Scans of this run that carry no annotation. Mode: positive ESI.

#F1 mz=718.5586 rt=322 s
Mass = 46.0392 164.9258 175.1025 184.0760 239.2245 320.2663 479.2694 480.3179 575.5014 576.5024 577.5095 579.1907 585.2164 592.7291 715.5097
I = 4 8 4 100 5 6 6 2 4 18 44 4 3 3 2

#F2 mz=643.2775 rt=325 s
Mass = 59.0610 92.0020 92.9800 136.1347 145.9618 155.1380 272.3071 273.2110 290.7438 310.8430 310.8883 312.8634 316.9866 321.9410 421.2444 435.0817 458.2424 462.0615 540.5673 573.7255 583.9317 625.3340
I = 83 32 34 26 48 60 25 30 71 58 43 39 27 45 36 35 30 30 27 26 25 100

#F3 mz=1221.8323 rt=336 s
Mass = 45.0450 46.0695 103.9413 138.0821 162.8877 199.8643 402.8961 463.0141 515.3873 582.4271 624.3252 638.3956 640.8665 667.9605 692.1797 774.7662 834.4368 961.8253 995.2802 1022.5392 1034.4692 1174.0461
I = 100 33 7 12 6 9 7 21 6 6 6 7 6 10 9 6 6 6 6 12 9 7

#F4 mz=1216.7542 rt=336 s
Mass = 240.2341 357.4025 366.7915 432.5081 472.4539 480.8429 507.3354 532.9557 691.4404 741.8223 756.7433 779.1362 808.4985 814.2305 847.4133 886.7851 918.9206 935.9928 942.3649 997.5025 1129.5828 1179.4327
I = 16 12 12 12 12 14 32 13 13 100 13 15 13 14 12 12 13 13 13 22 19 13

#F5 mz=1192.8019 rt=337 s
Mass = 259.1675 259.2846 309.7837 309.8240 412.1265 522.1642 612.3803 783.3271 785.3889 786.3937 841.5050 875.4092 898.0845 951.5111 1007.5889 1008.5798 1045.6056 1063.6443 1064.6307 1119.6833 1175.7389 1192.7883
I = 100 3 3 3 4 3 3 3 3 3 4 5 3 3 18 5 4 19 4 5 6 39

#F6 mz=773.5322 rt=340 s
Mass = 95.0913 176.9965 184.0711 195.0017 195.1243 579.5260 601.5179 619.5250 773.5342
I = 2 2 6 100 3 12 6 2 53

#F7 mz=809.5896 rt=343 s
Mass = 59.0582 86.0983 146.9810 147.9859 184.0734 184.1527 184.1954 625.5186 626.5227 749.5073 750.5140 809.5857
I = 8 3 13 4 100 4 2 6 3 2 21 58

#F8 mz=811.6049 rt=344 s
Mass = 184.0724 184.1957 185.0797 469.2747 524.3677 548.8046 811.6061
I = 100 3 13 2 2 2 54

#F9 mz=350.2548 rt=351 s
Mass = 71.0876 87.0610 87.0891 90.0511 107.1401 115.0550 115.0938 117.0750 143.0878 161.0840 171.1143 171.1508 171.1796 193.1563 227.2109 233.9550 239.2666 312.3360 318.8259
I = 8 73 10 4 5 10 100 6 38 8 88 11 9 4 4 4 5 7 4

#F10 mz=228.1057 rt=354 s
Mass = 43.0563 51.0256 93.0647 93.0948 102.1377 104.0315 106.0615 108.0785 150.0335 164.0415 168.0413 182.0657 186.0551 186.0897
I = 28 18 48 9 11 7 40 19 29 10 8 17 100 19

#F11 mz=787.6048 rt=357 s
Mass = 59.0594 69.9703 83.1086 86.1106 121.0462 121.0817 124.9981 165.9294 167.0671 184.0712 184.1935 185.0767 236.2224 273.1154 285.2467 297.7547 475.3551 613.4319 613.4709 712.9288 758.6230 787.6095
I = 21 3 5 4 16 6 8 4 5 100 4 21 3 4 3 4 4 6 5 4 6 45

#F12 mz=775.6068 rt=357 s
Mass = 56.0494 89.0562 184.0726 184.1711 185.0751 185.1127 775.6046
I = 6 5 100 3 27 4 26

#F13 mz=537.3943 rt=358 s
Mass = 61.0793 76.9495 89.0625 177.1647 239.1383 253.2741 254.2466 271.2663 281.2937 282.1874 282.2779 283.2828 299.3022 310.3148 327.3320 360.4137 492.4382 537.3915
I = 2 2 1 2 3 2 13 2 20 3 58 1 22 3 3 2 1 100

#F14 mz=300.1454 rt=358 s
Mass = 45.0317 57.0689 80.0500 80.0895 93.0566 103.0893 106.0356 106.0628 106.1353 107.0826 107.1178 108.9779 109.0143 109.0326 132.9956 181.1889 211.0433 255.1942 270.1071 270.1614 282.1250 300.1432
I = 9 5 7 3 4 2 3 83 5 11 2 20 4 3 2 3 3 2 6 2 18 100

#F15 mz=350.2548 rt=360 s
Mass = 59.0364 87.0630 87.1119 89.0409 115.0232 115.0592 115.0940 115.1371 116.0627 116.0899 117.0735 117.1303 133.0893 143.0954 171.1173 185.0447 191.1020 211.0097 343.2769
I = 9 43 5 60 12 26 100 9 8 8 37 5 18 13 70 5 5 6 8

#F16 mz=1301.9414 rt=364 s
Mass = 639.4946 639.7303 640.4991 685.4300 686.4383
I = 100 3 8 65 11

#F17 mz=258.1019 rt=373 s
Mass = 73.0725 79.0190 93.0516 106.0634 133.0088 139.9256 145.0131 154.1524 168.0745 177.9186 186.0641 203.9202 215.1009 216.0982 240.0805
I = 12 10 29 87 13 18 17 12 28 10 100 10 19 58 83

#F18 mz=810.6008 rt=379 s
Mass = 81.0679 146.9830 184.0728 197.0755 213.0705 393.8391 506.4153 627.5267 627.6389 627.6915 628.5280 628.5980 662.7444 671.9739 734.3873 741.7578 751.5190 751.6422 751.7641 752.5129 755.2397 810.5915
I = 2 21 13 2 3 2 2 21 3 2 6 2 2 2 2 2 43 5 1 4 2 100

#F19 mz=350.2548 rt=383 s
Mass = 45.0326 59.0314 59.0510 71.0867 87.0217 87.0612 89.0657 89.0977 115.0585 115.0930 115.1557 128.1065 143.0920 171.1248 171.1653 186.1635 189.1745
I = 5 13 4 26 34 15 12 3 60 100 7 3 10 21 7 4 3

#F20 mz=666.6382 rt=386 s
Mass = 95.0405 106.9589 150.9731 241.8749 291.1502 311.2943 311.3854 312.2905 312.3579 316.1637 318.6819 371.1411 440.2251 455.3321 489.3576 529.8707 554.1401 574.8129 575.6962 577.5300 617.3840 666.6357
I = 12 4 4 3 7 100 11 21 3 5 5 5 4 8 3 10 4 3 4 9 3 67

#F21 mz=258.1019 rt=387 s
Mass = 55.0527 85.0926 93.0553 106.0630 106.1133 148.1568 154.1894 160.8122 168.0431 183.0184 186.0582 186.1044 187.0100 233.2258 247.2102
I = 3 4 7 100 6 5 4 6 13 3 29 4 8 4 3

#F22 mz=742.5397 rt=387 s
Mass = 57.0695 83.0829 120.9662 133.0766 164.0075 286.8999 344.8963 383.3529 385.3004 434.8384 541.4214 579.5522 580.5273 582.1786 601.5150 601.5714 602.0373 659.2355 696.3716 699.4916 702.4947 742.5492
I = 31 7 14 13 90 10 10 15 11 30 8 29 22 19 35 9 10 7 15 43 11 100

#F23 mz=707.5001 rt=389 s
Mass = 45.0474 48.9967 150.9730 238.2886 266.8618 333.3095 339.9436 367.4309 435.1254 452.6647 474.1035 551.3337 583.0093 592.5126 592.5818 612.3843 629.3006 636.5309 642.9763 663.4567 663.5728 707.4972
I = 100 22 37 25 31 54 26 75 22 31 22 28 31 50 25 21 24 20 24 39 21 61

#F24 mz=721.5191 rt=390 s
Mass = 42.0339 43.0521 44.0535 59.0613 60.0828 140.0632 263.9937 297.2911 495.6944 510.0444 579.5328 580.5361 581.5400 582.3159 663.4277
I = 4 4 6 100 7 3 2 4 3 3 12 44 7 3 6

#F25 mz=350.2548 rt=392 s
Mass = 59.0288 87.0602 87.0905 89.0410 103.0579 115.0601 115.0948 115.1308 116.0269 141.0703 143.0870 160.1355 161.0309 164.7924 171.1194 171.1788 181.9552 203.1606 227.1997 264.1537 276.0857 337.0575
I = 6 23 5 3 6 17 100 15 2 3 19 2 3 3 46 4 2 4 8 2 2 2

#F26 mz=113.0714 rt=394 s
Mass = 42.0326 45.0348 58.9538 69.0423 69.0668
I = 100 62 11 68 18

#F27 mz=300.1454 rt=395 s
Mass = 80.0597 93.0577 93.0902 99.0989 106.0640 108.0812 108.9779 134.0518 150.0371 168.0499 175.9396 181.9113 184.0606 210.0968 236.0872 255.1225 269.7011 269.8704 282.1241 283.1397 294.3510 300.1436
I = 2 23 3 9 56 9 4 3 2 4 3 2 2 4 5 2 3 1 6 4 4 100

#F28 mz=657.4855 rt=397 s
Mass = 59.0611 64.9794 167.8652 184.8177 186.8624 264.2660 309.2477 340.7057 367.2007 373.4438 395.7566 418.3665 452.8378 459.9774 463.0500 472.7716 480.1634 603.7302 613.6757 621.0569 646.5202 657.4788
I = 31 7 9 18 8 8 7 11 7 8 8 7 12 7 8 19 8 8 7 11 13 100

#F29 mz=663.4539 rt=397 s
Mass = 45.0433 103.9612 164.0699 217.1874 261.2295 283.2688 292.0092 304.2170 383.1473 396.0630 439.2130 495.2620 495.3974 551.3311 551.4096 551.4928 556.1719 607.3951 607.6017 608.4391 616.4989 663.4586
I = 15 3 5 10 3 5 3 4 4 5 5 78 6 100 9 4 4 49 4 3 5 56

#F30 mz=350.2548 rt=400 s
Mass = 59.0393 59.0636 87.0600 89.0425 115.0908 115.9855 122.0618 125.8858 125.9244 134.0497 143.0892 161.0976 171.1175 171.1790 219.0102 241.0357 262.8542 306.0024 316.7256 346.2195
I = 6 15 55 25 100 6 12 4 3 11 4 5 49 4 3 4 3 3 3 3

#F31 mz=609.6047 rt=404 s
Mass = 45.0448 59.0569 145.8656 167.1148 281.2976 281.3511 282.2717 299.3065 307.7898 309.3212 309.8225 310.3040 311.3334 327.3396 328.3197 473.7748 494.8038 526.3596 565.5668 565.6721 566.8651 592.2270
I = 86 14 8 16 100 15 53 68 15 58 7 34 8 76 24 18 10 8 91 12 12 10

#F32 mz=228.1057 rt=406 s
Mass = 43.0172 69.0344 69.0797 81.1006 106.0248 106.0640 106.1155 145.0766 168.0520 170.0636 170.1009 170.1522 182.0722 185.0466 185.1002 186.0568 186.1290 228.1020
I = 12 30 4 3 3 100 5 3 3 9 4 4 11 16 5 16 5 78

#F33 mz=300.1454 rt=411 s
Mass = 41.0126 69.0715 71.0875 77.0368 97.0273 106.0655 106.0993 115.1068 129.0623 129.0959 159.1342 165.0429 180.0292 264.1180 282.0349 282.1323 300.1451
I = 3 19 13 15 3 61 15 15 20 8 3 5 6 17 3 21 100

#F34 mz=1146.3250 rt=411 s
Mass = 167.0527 221.0826 223.0623 281.0519 297.0886 354.8556 355.0691 356.0747 369.1165 371.0953 371.2289 372.0916 429.0897 429.1603 445.1193 445.1834 445.3845 503.1081 504.0996 519.1407 689.4781 886.7173
I = 6 23 8 6 6 10 50 4 7 100 4 6 24 5 36 8 11 25 10 15 6 8

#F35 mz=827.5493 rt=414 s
Mass = 44.9633 184.0741 184.1517 185.0661 288.9945 417.2071 434.7475 451.7635 483.2113 507.1146 520.8438 521.2502 548.2366 549.2430 549.3421 550.2532 550.3035 560.0223 626.9125 733.5923 799.5247 827.5471
I = 3 17 3 12 4 5 3 2 5 3 3 4 17 42 4 9 4 3 3 3 4 100

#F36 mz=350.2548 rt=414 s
Mass = 57.0710 61.0132 61.0257 87.0635 91.0216 92.0570 92.1031 109.8681 111.0776 115.0595 115.0935 117.0755 122.1126 141.9726 143.0836 149.9454 151.0941 171.1238 251.2190 261.8444 269.8326
I = 8 16 12 100 11 11 5 5 10 22 96 15 5 6 35 5 6 20 5 5 6

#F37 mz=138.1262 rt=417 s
Mass = 42.0318 54.0477 64.0786 67.0514 79.0549 105.0665 106.0589 125.9505 128.0477
I = 100 69 12 33 18 27 46 31 13

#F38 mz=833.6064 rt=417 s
Mass = 87.0416 87.0677 211.1680 217.8480 224.0113 224.0473 249.0295 340.8966 362.2334 421.8374 461.9136 470.0972 529.8837 590.9075 666.4471 683.2170 711.9169 729.5757 814.6340 814.7426 822.3685 833.6096
I = 32 4 6 12 25 8 5 4 12 4 4 5 4 4 4 8 10 5 7 5 4 100

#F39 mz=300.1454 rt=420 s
Mass = 67.0436 81.0608 89.0549 93.0570 93.0839 106.0633 108.9729 131.8409 133.0952 134.9909 144.0875 147.0279 149.0432 168.0590 236.0942 236.1274 282.1258 282.1620 284.3065 286.3322 298.1266 300.1412
I = 7 5 7 23 8 100 7 3 6 12 3 12 9 4 9 4 12 5 3 3 3 79

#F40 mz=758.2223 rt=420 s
Mass = 147.0696 184.0687 221.0794 281.0476 313.2738 326.9738 341.0153 355.0626 355.1455 364.8955 411.3119 415.0323 421.3420 429.0756 470.0307 503.1134 508.1992 541.6631 640.5039 722.5634 729.6542 758.2150
I = 35 16 58 100 52 15 99 51 17 15 48 29 12 86 14 40 13 13 14 14 12 15

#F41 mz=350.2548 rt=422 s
Mass = 61.0105 61.0494 87.0621 103.0007 104.1037 104.1331 115.0909 117.0685 117.1423 124.9597 143.0819 153.1003 162.1627 171.1191 171.1943 195.0365 284.1610 326.2106 334.8592 335.8143 338.3136 345.9948
I = 54 20 40 9 50 11 100 56 10 9 17 38 9 50 10 15 9 11 9 16 12 21

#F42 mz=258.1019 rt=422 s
Mass = 79.0511 79.0860 93.0539 94.0860 104.0234 106.0622 123.0793 133.0155 156.0174 186.0583 198.2233 199.0833 200.0978 218.1163 240.0848 240.1232 242.0689
I = 26 5 28 6 5 100 6 11 12 8 5 16 8 10 5 5 8

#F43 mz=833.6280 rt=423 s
Mass = 72.9032 101.0927 133.0878 139.1129 282.2939 300.2910 302.1566 310.3045 312.3150 346.7419 631.0011 652.6228 653.6164 653.7389 660.9281 670.6268 671.6334 672.0024 672.4316 728.9738 765.6144 828.6506
I = 7 11 10 17 4 8 10 4 4 16 4 34 63 8 15 31 100 4 4 4 4 26

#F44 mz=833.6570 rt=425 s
Mass = 60.0408 165.1666 205.2504 264.2714 282.2736 327.1954 422.3034 443.4062 475.9075 544.7833 582.7597 589.0990 605.6140 635.6192 652.6215 652.7273 653.6266 654.5245 656.3459 659.0114 670.6428 671.6362
I = 6 8 5 9 11 9 6 6 5 6 5 5 7 14 27 5 51 6 5 8 27 100

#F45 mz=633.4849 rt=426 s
Mass = 63.9786 125.9281 145.9559 164.0265 174.8362 226.9520 252.8881 266.8214 281.2848 323.7672 349.2949 349.3306 378.0189 416.7823 436.4125 458.8436 475.1421 484.2502 503.2912 539.1130 566.7591 618.7119
I = 47 73 35 39 45 82 86 38 50 50 100 45 37 38 36 36 38 41 36 42 36 47

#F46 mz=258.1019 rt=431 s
Mass = 48.9145 71.9835 93.0575 106.0675 106.1254 107.1220 139.9472 168.0815 183.8200 186.0624 194.0386 211.9782 220.1430 236.8810 258.0996
I = 3 4 9 57 4 5 4 4 4 27 5 3 3 4 100

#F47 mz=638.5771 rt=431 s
Mass = 45.0317 97.1017 107.0822 151.1441 195.1739 202.1662 265.2412 283.2629 310.3118 311.2967 337.2667 339.2846 340.2913 341.2995 341.3391 371.3597 372.3521 537.5198 572.5280 598.0004 603.5192 620.5983
I = 18 14 41 16 13 17 10 36 20 24 23 100 12 32 15 12 27 29 21 14 50 9

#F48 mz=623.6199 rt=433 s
Mass = 57.0685 59.0609 60.9733 88.9045 116.8785 161.8764 177.1535 185.1479 215.1458 282.2669 285.1500 299.3148 299.3606 339.2880 364.3758 382.2090 395.2234 456.1857 481.0190 560.4318 615.5442 617.0870
I = 12 100 8 4 8 4 9 4 4 4 4 15 7 8 9 5 4 4 4 5 4 4

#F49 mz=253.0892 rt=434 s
Mass = 43.0159 59.0611 66.0667 80.9483 102.0294 116.9648 117.0281 152.0690 192.7969 208.9369 237.0751 246.9665
I = 37 76 20 33 12 100 12 34 9 11 11 12

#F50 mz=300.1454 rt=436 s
Mass = 45.0336 80.0444 80.0675 93.0567 93.0887 95.0791 97.1058 106.0635 108.9538 108.9791 137.0159 137.0554 137.1140 138.1328 147.0261 247.0278 252.0887 270.1174 279.0715 282.1276 300.1428
I = 14 4 3 4 4 8 8 100 10 3 14 3 2 4 4 2 5 3 2 9 91

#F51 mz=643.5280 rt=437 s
Mass = 89.9094 90.0391 106.0427 147.1660 303.9980 330.2890 330.3232 365.9562 375.2780 425.7470 457.1611 468.1568 478.1270 540.0983 550.5100 559.5709 561.6020 566.9984 579.5908 602.4080 627.8941 643.5316
I = 5 23 4 5 5 25 12 5 8 6 6 8 5 16 12 7 20 5 12 5 6 100

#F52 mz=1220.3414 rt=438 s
Mass = 221.0820 222.0887 297.0817 341.0270 355.0632 355.1367 371.1015 372.1050 429.0821 430.0932 445.1170 446.1154 503.1087 519.1394 577.1280 593.1587 799.1763 941.4986 985.7625 1016.6350 1092.2507 1185.3474
I = 18 7 11 15 28 7 70 11 30 12 100 6 17 9 6 10 7 9 7 12 6 14

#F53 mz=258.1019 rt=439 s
Mass = 41.0236 58.0661 91.0539 93.0582 93.1292 104.8570 106.0657 108.1104 114.0816 133.0188 162.1262 178.8539 182.0619 182.1117 186.0598 187.8600 188.0806 203.8940 206.9225 222.0728 240.0832 255.9414
I = 3 28 4 24 3 4 100 3 4 8 4 3 10 7 7 3 3 3 3 22 25 3

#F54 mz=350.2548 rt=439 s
Mass = 46.0003 87.0669 91.9073 115.0917 115.1325 117.0685 120.0826 120.1319 143.1004 166.9744 171.1193 196.9202 211.0846 219.8017 331.4081 342.4077 345.0053
I = 13 53 11 100 14 47 82 18 12 11 49 15 12 12 17 11 25

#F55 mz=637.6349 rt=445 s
Mass = 45.0070 45.0449 59.0586 128.1204 161.8046 163.9958 217.2054 217.2383 303.2912 309.3263 310.3140 327.3447 328.3398 329.8619 465.3357 473.8005 500.8725 532.5840 589.1216 593.5927 594.3361 594.6022
I = 13 59 42 24 7 7 17 11 6 98 100 90 27 12 7 25 11 6 8 100 11 7

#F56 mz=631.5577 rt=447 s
Mass = 118.0277 144.0607 145.0683 183.1809 251.1348 266.2791 299.0896 312.8330 342.2652 381.0185 391.3415 427.3888 431.7818 436.7622 452.7017 460.3104 486.2162 521.4820 586.1895 616.5225 616.8135 631.5483
I = 10 10 11 11 20 29 11 11 17 12 10 13 10 10 12 11 11 14 11 15 12 100

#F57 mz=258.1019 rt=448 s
Mass = 55.0559 55.0729 61.9234 75.9203 92.0554 93.0585 106.0651 106.1202 133.0097 150.0369 157.0328 168.0472 186.0545 189.9207 190.0822 196.8781 222.0656 240.0841 240.8401 241.0901 252.9605
I = 28 7 4 4 4 40 100 6 19 4 4 17 4 4 17 3 6 7 4 8 4

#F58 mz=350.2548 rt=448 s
Mass = 45.0312 56.0527 85.0748 87.0642 89.0353 89.0601 114.9180 115.0553 115.0947 116.0865 117.0688 139.8690 143.0821 143.1127 171.1246 171.2162 182.1532 237.0576 242.8423 336.8523 339.8157 344.4001
I = 4 11 7 56 12 20 7 12 100 13 14 4 6 4 26 4 4 4 5 5 7 4

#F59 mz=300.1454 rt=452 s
Mass = 45.0355 59.0593 59.0698 73.0427 80.0481 93.0629 106.0660 158.9297 168.0480 236.0899 250.9132 252.0799 282.1339 298.3152 300.1449
I = 11 4 2 2 4 3 79 3 7 14 3 12 7 2 100

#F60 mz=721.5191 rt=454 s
Mass = 44.0521 44.0723 59.0609 60.0586 71.0852 128.9848 131.0752 134.8372 233.8320 244.1411 316.8381 376.3078 390.8750 428.8760 450.1706 495.2708 516.3529 580.5198 606.5422 663.4658
I = 14 3 100 6 2 3 3 2 2 3 4 2 5 2 3 3 4 2 2 3

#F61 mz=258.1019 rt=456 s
Mass = 80.0513 93.0528 106.0632 106.1148 107.0872 131.0823 131.1114 133.0103 133.0546 168.0523 175.8633 186.0564 186.1048 222.0768 230.1414 232.0788
I = 44 12 100 6 15 15 6 18 6 19 5 31 6 6 5 4

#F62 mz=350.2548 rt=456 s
Mass = 59.0304 87.0654 91.0520 107.1280 115.0591 115.0923 115.1212 117.0731 117.1279 143.0889 143.1201 161.0880 161.1425 171.1141 198.1700 233.8410 246.1556 259.2003 266.8288 266.8782 288.7115 320.9544
I = 6 38 7 5 23 100 22 17 4 16 7 20 4 4 4 4 7 7 15 4 4 5

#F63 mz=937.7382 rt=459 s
Mass = 59.0623 112.1188 155.9192 202.0626 246.0112 359.6870 404.8933 432.4861 521.4955 522.5283 541.5557 608.5526 655.7249 675.3012 719.5101 782.7147 782.8446 809.5047 852.4120 881.0475 886.3055 919.1631
I = 100 9 8 6 6 7 6 7 19 14 7 6 6 11 7 13 6 6 6 6 8 6

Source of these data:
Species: Mus musculus
Run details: method: Q-TOF positive mode, MS/MS, CSH column
Data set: Metabolomics Workbench ST000321 - GNPS - Effects of LGG on current drinkers gut metabolism
MassIVE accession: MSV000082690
